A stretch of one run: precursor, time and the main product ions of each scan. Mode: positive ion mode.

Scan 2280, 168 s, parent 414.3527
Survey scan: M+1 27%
(60.078,12)
(83.084,2)
(85.028,100)
(86.027,2)
(95.084,4)
(109.095,2)
(109.104,2)
(114.058,2)
(136.064,20)
(144.098,6)
(165.163,2)
(355.274,13)

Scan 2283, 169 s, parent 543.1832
(136.059,100)
(276.083,7)
(350.123,7)
(360.103,4)
(390.128,13)
(407.149,2)
(408.130,71)
(543.181,4)

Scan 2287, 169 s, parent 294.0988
(73.025,3)
(113.042,4)
(119.038,3)
(136.064,100)
(141.031,3)

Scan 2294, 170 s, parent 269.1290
(136.061,76)
(137.063,100)

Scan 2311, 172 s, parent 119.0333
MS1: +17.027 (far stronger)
(43.024,25)
(65.021,100)
(67.028,50)
(92.026,50)

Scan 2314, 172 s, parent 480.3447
(60.075,2)
(86.100,10)
(104.104,51)
(124.999,4)
(125.003,2)
(136.066,4)
(166.067,2)
(174.057,2)
(181.023,8)
(184.069,8)
(184.078,4)
(240.093,10)
(240.115,2)
(306.771,2)
(339.247,23)
(339.265,8)
(480.338,100)

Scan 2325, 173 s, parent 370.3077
(44.049,2)
(55.054,2)
(60.079,9)
(60.086,2)
(85.026,100)
(97.062,2)
(107.085,2)
(109.099,2)
(121.108,2)
(125.091,2)
(139.115,2)
(144.098,5)
(159.069,2)
(191.181,5)
(191.188,2)
(209.197,5)
(209.203,2)
(257.116,2)
(311.210,2)
(311.235,7)

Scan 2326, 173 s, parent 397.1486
(69.036,6)
(97.030,8)
(112.041,3)
(136.061,100)
(210.182,3)
(219.181,6)
(265.102,6)
(265.118,3)

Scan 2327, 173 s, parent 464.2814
(112.897,25)
(125.000,25)
(126.011,25)
(135.118,25)
(136.064,50)
(184.067,25)
(201.164,25)
(208.071,50)
(211.153,25)
(215.182,50)
(225.165,25)
(229.172,25)
(243.173,25)
(243.215,50)
(276.123,25)
(302.140,25)
(314.137,25)
(321.258,25)
(339.262,25)
(382.186,25)
(390.275,25)
(464.278,100)

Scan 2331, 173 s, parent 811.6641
(86.093,3)
(184.076,100)
(793.652,3)

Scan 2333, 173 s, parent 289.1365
(80.050,11)
(81.037,11)
(85.028,11)
(96.041,11)
(99.053,11)
(108.041,33)
(115.043,11)
(125.079,100)
(133.045,11)
(169.094,11)

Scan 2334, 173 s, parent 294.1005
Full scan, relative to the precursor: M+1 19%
(69.037,2)
(73.026,3)
(99.022,5)
(113.040,6)
(136.061,100)
(137.058,2)
(141.031,2)
(159.046,2)
(162.084,3)

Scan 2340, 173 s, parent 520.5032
(89.055,4)
(104.107,20)
(112.891,4)
(124.997,4)
(133.083,4)
(133.092,4)
(136.059,12)
(184.071,100)
(185.144,4)
(235.023,4)
(264.249,8)
(264.265,12)
(280.250,4)
(282.268,4)
(337.272,4)
(496.317,4)
(502.128,4)
(502.248,4)
(502.308,8)
(502.336,12)
(502.478,4)
(502.497,8)

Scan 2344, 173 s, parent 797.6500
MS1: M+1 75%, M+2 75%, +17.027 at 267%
(86.093,20)
(184.069,60)
(184.080,100)
(316.193,40)
(482.243,80)
(482.274,40)
(779.409,20)
(797.639,60)

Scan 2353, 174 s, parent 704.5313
(184.072,100)
(185.077,12)

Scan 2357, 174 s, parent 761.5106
(86.091,6)
(184.072,100)
(185.061,6)
(185.080,24)
(487.317,12)
(576.495,6)
(703.559,6)
(703.581,6)
(711.562,6)
(729.562,12)
(729.585,18)
(729.641,6)
(743.504,12)
(759.212,12)

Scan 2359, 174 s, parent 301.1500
(70.066,67)
(84.059,100)
(95.085,33)
(98.057,67)
(124.084,33)
(126.064,33)
(151.097,67)
(152.078,33)
(169.111,67)
(195.088,33)
(284.103,33)

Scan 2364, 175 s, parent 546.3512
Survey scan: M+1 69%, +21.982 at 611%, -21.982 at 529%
(82.948,5)
(104.112,25)
(136.058,10)
(184.072,100)
(185.075,5)
(256.803,5)
(258.097,5)
(262.238,5)
(262.258,5)
(363.278,5)
(370.727,5)
(487.267,5)
(528.304,10)
(528.349,15)
(528.372,5)
(544.337,5)

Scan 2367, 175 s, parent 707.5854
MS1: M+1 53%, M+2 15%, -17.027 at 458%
(184.074,100)
(185.079,46)
(186.072,24)
(187.074,15)
(187.086,7)
(188.081,4)
(336.055,7)
(389.052,7)
(389.074,4)
(687.571,7)
(689.570,4)
(705.577,36)

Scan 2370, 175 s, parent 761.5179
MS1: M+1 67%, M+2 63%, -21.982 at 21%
(86.096,3)
(184.078,48)
(185.080,8)
(428.236,3)
(702.471,3)
(703.585,3)
(731.583,8)
(731.628,6)
(731.651,3)
(743.459,3)
(759.077,3)
(761.510,100)

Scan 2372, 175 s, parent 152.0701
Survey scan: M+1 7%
(58.067,2)
(59.016,2)
(65.044,15)
(66.033,4)
(66.048,4)
(67.043,6)
(67.058,2)
(77.045,2)
(78.029,2)
(92.049,100)
(93.059,37)
(94.067,4)
(94.077,2)
(106.033,2)
(106.066,2)
(107.054,2)
(107.080,2)
(108.085,4)
(109.051,6)
(109.057,2)
(109.064,2)
(120.043,2)
(122.059,13)
(124.075,4)
(134.057,2)
(136.033,2)
(138.061,8)
(138.070,6)

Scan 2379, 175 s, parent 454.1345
(136.063,100)
(313.278,23)
(374.138,12)
(436.108,12)

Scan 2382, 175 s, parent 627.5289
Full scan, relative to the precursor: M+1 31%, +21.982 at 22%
(81.070,9)
(91.052,17)
(119.081,9)
(171.107,9)
(203.170,9)
(267.268,9)
(339.275,9)
(341.305,100)
(358.080,9)
(363.088,9)
(395.296,9)
(395.324,9)
(506.335,26)

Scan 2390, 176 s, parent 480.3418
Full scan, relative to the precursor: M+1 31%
(57.070,1)
(60.079,1)
(71.066,1)
(80.949,1)
(83.082,2)
(86.096,7)
(97.099,1)
(104.109,32)
(111.109,1)
(124.999,3)
(136.056,2)
(136.066,2)
(166.065,1)
(181.031,6)
(184.072,6)
(240.093,12)
(297.281,1)
(308.294,1)
(339.293,3)
(339.311,1)
(462.312,1)
(478.802,1)
(478.824,1)
(480.338,100)

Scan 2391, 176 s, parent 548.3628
(86.091,15)
(86.100,15)
(104.106,76)
(125.005,15)
(133.055,15)
(136.066,15)
(184.078,99)
(186.072,15)
(266.095,15)
(266.109,15)
(284.103,30)
(284.117,15)
(407.262,15)
(480.322,30)
(480.341,60)
(530.328,15)
(530.418,15)
(548.371,100)

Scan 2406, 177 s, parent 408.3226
(60.084,14)
(86.099,100)
(124.999,68)
(136.056,14)
(149.021,14)
(166.060,14)
(184.063,55)
(195.127,14)
(318.977,14)

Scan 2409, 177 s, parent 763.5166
(661.507,5)
(745.456,5)
(745.506,5)
(761.118,5)
(763.524,100)

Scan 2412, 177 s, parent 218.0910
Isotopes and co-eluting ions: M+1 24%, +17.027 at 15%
(43.053,6)
(61.012,6)
(70.062,6)
(77.042,6)
(91.054,6)
(118.064,28)
(128.046,6)
(130.068,11)
(145.076,100)
(146.060,11)
(147.060,36)
(157.073,17)
(173.073,17)
(173.081,6)

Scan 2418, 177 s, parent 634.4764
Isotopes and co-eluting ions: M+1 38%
(104.106,100)
(125.002,8)
(184.051,8)
(184.070,38)
(184.091,8)
(480.316,15)
(480.353,38)
(616.461,23)
(616.503,23)
(634.469,94)

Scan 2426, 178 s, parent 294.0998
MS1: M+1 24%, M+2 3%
(113.038,6)
(119.029,3)
(136.062,100)
(137.061,3)
(162.075,3)
(294.099,3)

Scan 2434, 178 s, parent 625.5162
(105.071,33)
(119.083,33)
(131.083,33)
(149.124,33)
(203.176,33)
(213.165,33)
(313.126,33)
(339.275,100)
(361.077,33)
(361.104,67)
(606.423,33)
(623.575,33)

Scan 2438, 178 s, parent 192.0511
(86.005,33)
(92.023,33)
(106.055,33)
(119.032,33)
(119.040,67)
(119.060,33)
(120.082,33)
(122.033,67)
(146.072,33)
(146.089,33)
(147.034,100)
(149.047,67)
(162.028,33)

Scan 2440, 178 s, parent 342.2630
(57.030,3)
(60.081,9)
(70.065,3)
(81.067,3)
(83.084,3)
(85.026,100)
(95.082,6)
(97.060,3)
(107.082,6)
(121.100,6)
(130.060,3)
(136.056,3)
(144.098,6)
(144.107,3)
(163.150,6)
(181.154,3)
(283.201,6)
(342.258,9)

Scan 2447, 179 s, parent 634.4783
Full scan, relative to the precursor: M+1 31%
(86.095,10)
(104.103,31)
(184.057,10)
(184.069,31)
(184.076,42)
(608.474,10)
(616.270,21)
(616.462,21)
(634.472,100)

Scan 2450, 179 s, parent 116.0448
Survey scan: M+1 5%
(43.018,50)
(58.060,25)
(58.068,100)
(58.073,50)
(59.990,50)
(70.075,25)
(74.926,25)

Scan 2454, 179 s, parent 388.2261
(70.067,20)
(97.010,20)
(129.053,40)
(133.081,20)
(137.053,20)
(162.012,20)
(162.023,40)
(179.053,20)
(210.176,100)
(239.197,20)
(240.165,20)
(251.144,60)
(251.159,40)
(268.181,60)
(285.198,40)
(285.207,20)
(285.226,20)
(308.171,20)
(343.197,20)
(354.165,20)
(371.211,40)

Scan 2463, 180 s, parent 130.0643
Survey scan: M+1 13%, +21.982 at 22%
(41.040,25)
(70.068,25)
(77.040,100)
(103.046,25)
(103.069,25)
(130.067,75)

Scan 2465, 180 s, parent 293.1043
(69.032,5)
(84.079,5)
(86.036,5)
(112.038,5)
(112.052,10)
(119.032,5)
(136.061,100)
(144.064,5)
(172.036,5)

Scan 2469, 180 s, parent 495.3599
(44.049,2)
(60.082,2)
(86.097,4)
(104.106,13)
(105.109,6)
(136.059,2)
(184.072,100)
(185.078,30)
(240.097,4)
(323.361,2)
(341.362,4)
(385.128,2)
(421.308,4)
(477.315,19)
(477.333,8)
(493.821,2)

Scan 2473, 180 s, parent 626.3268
(86.089,6)
(104.097,6)
(104.114,6)
(119.080,6)
(166.064,6)
(184.072,6)
(266.072,13)
(266.093,13)
(266.109,13)
(288.036,6)
(339.285,19)
(340.277,6)
(344.049,13)
(344.065,19)
(344.080,26)
(344.101,6)
(362.084,100)
(362.119,13)
(394.305,6)
(510.282,6)
(578.389,6)
(626.333,100)

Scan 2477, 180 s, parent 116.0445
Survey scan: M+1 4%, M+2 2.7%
(58.069,50)
(59.988,75)
(70.063,100)
(74.934,50)

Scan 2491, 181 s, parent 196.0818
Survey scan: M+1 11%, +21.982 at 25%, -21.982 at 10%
(92.016,3)
(98.058,6)
(110.035,3)
(111.042,3)
(119.029,3)
(126.057,6)
(135.029,3)
(137.094,3)
(152.054,60)
(153.026,3)
(153.052,6)
(153.066,13)
(164.058,6)
(165.060,9)
(178.062,9)
(180.051,6)
(181.061,100)
(196.083,6)

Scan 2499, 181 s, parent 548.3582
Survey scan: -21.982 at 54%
(80.942,3)
(86.097,7)
(96.921,3)
(104.109,25)
(166.073,7)
(176.987,3)
(184.072,66)
(185.077,10)
(185.086,3)
(186.084,3)
(196.855,3)
(196.868,3)
(225.035,3)
(256.830,3)
(264.249,3)
(264.276,7)
(265.092,3)
(266.086,7)
(266.116,7)
(284.119,17)
(310.744,3)
(487.221,7)
(505.229,3)
(505.248,7)
(530.353,10)
(530.392,7)
(530.418,3)
(548.361,100)

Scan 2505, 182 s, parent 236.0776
(43.020,40)
(68.047,20)
(69.035,20)
(84.043,60)
(84.051,20)
(86.053,20)
(88.070,20)
(92.028,20)
(93.040,20)
(94.034,20)
(96.041,20)
(96.050,60)
(98.054,20)
(98.062,40)
(101.037,20)
(121.034,40)
(138.056,100)
(144.063,40)
(145.051,60)
(147.067,40)
(162.043,40)
(173.042,80)
(190.067,40)
(192.048,40)
(193.050,40)
(193.068,80)
(201.047,60)
(218.061,80)

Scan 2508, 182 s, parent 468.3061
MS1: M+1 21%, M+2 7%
(86.096,6)
(89.056,6)
(104.110,20)
(114.890,3)
(124.999,6)
(136.063,15)
(161.084,3)
(184.071,100)
(283.173,3)
(450.290,12)
(450.320,6)

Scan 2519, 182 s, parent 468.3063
(81.066,3)
(86.100,8)
(89.055,3)
(104.109,32)
(124.992,3)
(133.088,3)
(136.058,8)
(184.074,100)
(258.101,3)
(283.165,3)
(285.252,3)
(295.305,3)
(387.116,3)
(450.287,8)
(450.302,5)
(468.310,13)

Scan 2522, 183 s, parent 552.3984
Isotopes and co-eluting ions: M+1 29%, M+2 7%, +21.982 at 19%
(71.036,4)
(86.095,8)
(104.110,77)
(105.103,4)
(124.995,4)
(177.056,8)
(179.043,8)
(184.072,100)
(185.067,4)
(258.108,8)
(258.117,4)
(260.818,4)
(283.038,4)
(285.039,8)
(338.042,4)
(340.042,4)
(369.345,4)
(389.046,4)
(393.042,4)
(444.053,4)
(446.048,4)
(475.331,4)
(499.035,4)
(509.267,4)
(534.361,8)
(534.403,29)

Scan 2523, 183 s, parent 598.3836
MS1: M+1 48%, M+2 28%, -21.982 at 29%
(104.110,63)
(184.053,8)
(184.074,100)
(185.084,8)
(258.122,8)
(262.054,8)
(288.041,8)
(306.769,15)
(339.273,8)
(344.054,8)
(344.075,8)
(344.091,8)
(362.082,15)
(362.108,15)
(366.725,15)
(534.409,15)
(552.382,15)
(552.415,8)
(580.213,8)
(580.382,23)
(580.409,8)
(598.377,84)

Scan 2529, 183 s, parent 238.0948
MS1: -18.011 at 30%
(60.052,5)
(69.029,5)
(77.037,5)
(79.052,5)
(86.033,5)
(87.043,5)
(103.050,9)
(107.057,5)
(120.042,5)
(120.082,100)
(122.073,19)
(131.051,5)
(133.036,5)
(147.050,5)
(147.069,5)
(150.059,5)
(152.049,9)
(161.028,9)
(163.060,5)
(164.058,9)
(165.062,51)
(166.062,9)
(166.076,5)
(175.042,5)
(175.065,19)
(178.060,5)
(181.059,9)
(192.085,52)

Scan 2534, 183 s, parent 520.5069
(60.081,2)
(86.097,4)
(104.107,55)
(121.097,2)
(124.997,2)
(166.062,2)
(184.070,100)
(252.265,5)
(256.265,2)
(258.101,2)
(258.126,2)
(264.265,51)
(282.289,9)
(490.495,3)
(502.298,4)
(502.324,10)
(502.513,3)
(520.513,5)

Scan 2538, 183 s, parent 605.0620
(184.069,50)
(254.829,50)
(256.821,100)
(285.044,50)
(499.050,50)
(600.296,50)
(600.317,50)

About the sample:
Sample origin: Homo sapiens
Acquired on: ABI Sciex 6600 TripleTOF
Material: Cultured cells
Strain: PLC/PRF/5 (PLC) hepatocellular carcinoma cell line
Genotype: circLARP2 knockout
This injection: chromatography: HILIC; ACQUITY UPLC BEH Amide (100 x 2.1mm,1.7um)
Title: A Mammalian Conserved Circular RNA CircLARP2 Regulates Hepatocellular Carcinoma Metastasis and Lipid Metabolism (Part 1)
